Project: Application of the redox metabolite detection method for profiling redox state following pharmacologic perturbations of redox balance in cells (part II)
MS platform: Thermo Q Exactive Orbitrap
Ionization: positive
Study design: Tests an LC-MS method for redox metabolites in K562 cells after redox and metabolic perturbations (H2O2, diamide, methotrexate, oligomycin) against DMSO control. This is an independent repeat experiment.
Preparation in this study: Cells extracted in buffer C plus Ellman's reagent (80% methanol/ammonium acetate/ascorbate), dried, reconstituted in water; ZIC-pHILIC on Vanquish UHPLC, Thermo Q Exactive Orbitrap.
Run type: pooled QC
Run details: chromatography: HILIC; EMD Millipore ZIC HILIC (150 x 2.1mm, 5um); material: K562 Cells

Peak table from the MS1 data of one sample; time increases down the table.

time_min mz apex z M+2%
3.51 286.103 1.4e5 - -
3.51 576.409 1.2e5 - -
3.51 389.239 1.1e5 - -
3.51 664.017 9.8e4 - -
3.51 257.153 9.2e4 - -
3.54 137.046 9.9e5 - -
3.54 167.081 2.2e5 - -
3.54 146.027 2.0e5 - -
3.54 142.086 1.4e5 - -
3.54 240.101 9.5e4 - -
3.54 195.076 9.2e4 - -
3.54 172.169 9.2e4 - -
3.54 282.221 6.0e4 - -
3.58 170.089 5.6e5 - -
3.58 121.039 4.6e5 - -
3.58 229.154 3.7e5 - -
3.58 170.072 3.7e5 - -
3.58 139.050 3.2e5 - -
3.58 171.078 3.2e5 - -
3.58 122.096 2.5e5 - -
3.58 533.017 2.1e5 - -
3.58 83.060 1.8e5 - -
3.58 170.022 1.6e5 - -
3.58 663.022 1.4e5 - -
3.58 620.435 1.3e5 - -
3.58 916.831 1.1e5 - -
3.61 134.060 8.2e5 - -
3.61 153.074 7.9e5 - -
3.61 170.075 7.6e5 - -
3.61 170.074 7.1e5 - -
3.61 151.061 6.3e5 - -
3.61 113.071 5.7e5 - -
3.61 172.085 4.1e5 - -
3.61 244.190 1.8e5 - -
3.61 170.139 1.8e5 - -
3.61 600.059 1.5e5 - -
3.61 446.222 1.5e5 - -
3.61 91.054 1.4e5 - -
3.61 233.150 1.3e5 - -
3.61 285.132 1.3e5 - -
3.61 895.851 1.1e5 - -
3.61 468.034 1.0e5 - -
3.61 118.501 8.7e4 - -
3.61 813.618 7.8e4 - -
3.65 118.122 1.1e6 - -
3.65 900.858 7.2e5 1 31
3.65 283.103 4.9e5 - -
3.65 312.129 3.4e5 - -
3.65 532.384 1.4e5 - -
3.68 662.020 5.5e5 - -
3.68 502.040 5.1e5 - -
3.68 310.129 3.4e5 - -
3.68 131.162 1.9e5 - -
3.68 445.918 1.9e5 - -
3.68 436.341 1.7e5 - -
3.68 125.071 1.4e5 - -
3.68 279.133 1.4e5 - -
3.68 199.169 1.3e5 - -
3.68 783.570 1.2e5 - -
3.68 100.112 1.1e5 - -
3.68 215.139 1.0e5 - -
3.68 233.150 8.5e4 - -
3.68 147.091 7.4e4 - -
3.68 159.117 5.8e4 - -
3.72 449.967 1.1e6 - -
3.72 150.112 8.9e5 - -
3.72 532.014 7.3e5 - -
3.72 599.056 4.6e5 - -
3.72 411.943 3.5e5 - -
3.72 477.999 2.7e5 - -
3.72 894.848 2.1e5 - -
3.72 97.652 1.7e5 - -
3.72 523.955 1.7e5 - -
3.72 97.651 1.4e5 - -
3.72 460.268 1.2e5 - -
3.72 834.598 1.2e5 - -
3.72 432.387 1.1e5 - -
3.72 97.100 8.3e4 - -
3.72 368.424 7.5e4 - -
3.75 199.027 4.8e5 - -
3.75 143.081 4.5e5 - -
3.75 412.935 3.3e5 - -
3.75 157.170 3.2e5 - -
3.75 868.885 2.3e5 - -
3.75 123.091 1.7e5 - -
3.75 219.174 1.6e5 - -
3.75 372.065 1.5e5 - -
3.75 534.010 1.2e5 - -
3.75 252.996 1.1e5 - -
3.75 177.113 1.1e5 - -
3.75 285.132 7.5e4 - -
3.79 428.950 4.1e5 - -
3.79 111.493 2.5e5 - -
3.79 131.034 2.3e5 - -
3.79 503.042 1.9e5 - -
3.79 664.461 1.9e5 - -
3.79 422.976 1.7e5 - -
3.79 179.106 1.3e5 - -
3.79 300.201 1.1e5 - -
3.79 330.190 7.6e4 - -
